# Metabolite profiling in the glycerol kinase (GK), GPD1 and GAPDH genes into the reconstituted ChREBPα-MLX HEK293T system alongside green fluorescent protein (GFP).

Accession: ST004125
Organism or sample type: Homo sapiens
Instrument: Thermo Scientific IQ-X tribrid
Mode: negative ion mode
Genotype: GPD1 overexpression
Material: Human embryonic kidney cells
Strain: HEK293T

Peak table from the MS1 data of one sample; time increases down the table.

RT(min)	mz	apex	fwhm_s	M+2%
8.56	285.019	4.6e4	12	-
8.56	347.040	3.2e4	7	-
8.56	140.977	2.8e4	15	-
8.56	294.928	2.4e4	11	-
8.56	397.889	1.9e4	7	-
8.56	445.016	1.7e4	7	-
8.56	526.832	1.6e4	7	-
8.56	488.877	1.5e4	6	-
8.59	246.073	4.5e4	10	-
8.61	239.077	1.1e5	10	-
8.61	621.975	5.1e4	7	-
8.61	359.119	4.4e4	6	-
8.61	643.950	3.8e4	7	-
8.61	72.993	3.7e4	9	-
8.61	159.030	3.5e4	10	-
8.61	134.943	2.9e4	10	-
8.61	412.869	2.3e4	9	-
8.61	230.991	2.2e4	7	-
8.61	205.052	2.2e4	12	-
8.61	225.062	2.1e4	10	-
8.61	741.927	1.7e4	6	-
8.61	269.088	1.4e4	9	-
8.64	71.014	1.9e5	6	-
8.64	215.033	1.1e5	9	32
8.64	346.056	1.0e5	9	-
8.64	231.027	8.3e4	9	-
8.64	117.019	8.2e4	10	-
8.64	216.928	8.0e4	12	-
8.64	207.044	6.1e4	7	-
8.64	853.050	6.0e4	6	-
8.64	198.918	5.2e4	12	-
8.64	118.952	4.9e4	15	-
8.64	141.019	4.5e4	9	-
8.64	99.009	3.4e4	9	-
8.64	125.024	3.3e4	10	-
8.64	299.015	3.0e4	6	-
8.64	329.004	2.9e4	7	-
8.64	545.981	2.7e4	9	-
8.64	201.038	2.4e4	7	-
8.64	290.967	2.3e4	7	-
8.64	159.011	2.3e4	7	-
8.64	659.931	2.0e4	9	-
8.64	760.086	1.9e4	7	-
8.64	106.505	1.7e4	9	-
8.64	106.507	1.4e4	7	-
8.66	321.063	9.0e4	12	-
8.66	133.021	8.8e4	9	-
8.66	140.012	3.9e4	7	-
8.66	561.954	3.0e4	7	-
8.66	133.025	2.7e4	10	-
8.66	237.981	1.6e4	10	-
8.66	447.991	1.5e4	9	-
8.69	229.012	1.7e5	9	-
8.69	326.989	6.4e4	8	-
8.69	238.977	5.8e4	14	-
8.69	320.067	2.4e4	12	-
8.69	371.019	2.1e4	5	-
8.69	89.021	1.4e4	12	-
8.71	152.986	2.1e5	8	-
8.71	203.067	1.7e5	8	-
8.71	261.109	6.5e4	6	-
8.71	266.968	4.7e4	9	-
8.71	243.099	2.2e4	6	-
8.71	96.960	2.0e4	12	-
8.71	326.066	1.9e4	6	-
8.71	198.992	1.6e4	8	-
8.74	196.895	1.2e5	9	-
8.74	216.981	7.9e4	8	-
8.74	265.148	5.8e4	11	-
8.74	322.044	5.8e4	8	-
8.74	268.997	3.8e4	8	-
8.74	149.009	3.3e4	8	-
8.74	134.925	3.2e4	27	-
8.74	244.059	1.5e4	17	-
8.74	185.057	1.4e4	14	-
8.76	200.986	2.4e4	11	-
8.76	303.049	1.7e4	8	-
8.76	338.989	1.6e4	9	-
8.76	268.916	1.5e4	8	-
8.76	167.997	1.4e4	6	-
8.79	356.999	1.3e5	6	-
8.79	429.020	2.7e4	6	-
8.79	485.102	2.5e4	8	-
8.79	416.060	2.4e4	6	-
8.79	317.058	1.8e4	8	-
8.79	170.997	1.8e4	12	-
8.79	431.036	1.7e4	6	-
8.79	358.947	1.6e4	6	-
8.82	383.113	1.8e5	8	-
8.82	302.979	1.0e5	12	-
8.82	519.051	6.7e4	8	-
8.82	506.091	6.3e4	8	-
8.82	225.985	2.9e4	8	-
8.82	339.123	2.3e4	6	-
8.82	128.040	2.0e4	15	-
8.82	643.142	1.4e4	6	-
8.84	268.031	4.3e4	11	14
8.84	148.044	2.1e4	15	-
8.84	266.088	1.9e4	12	-
8.87	168.981	6.1e4	9	-
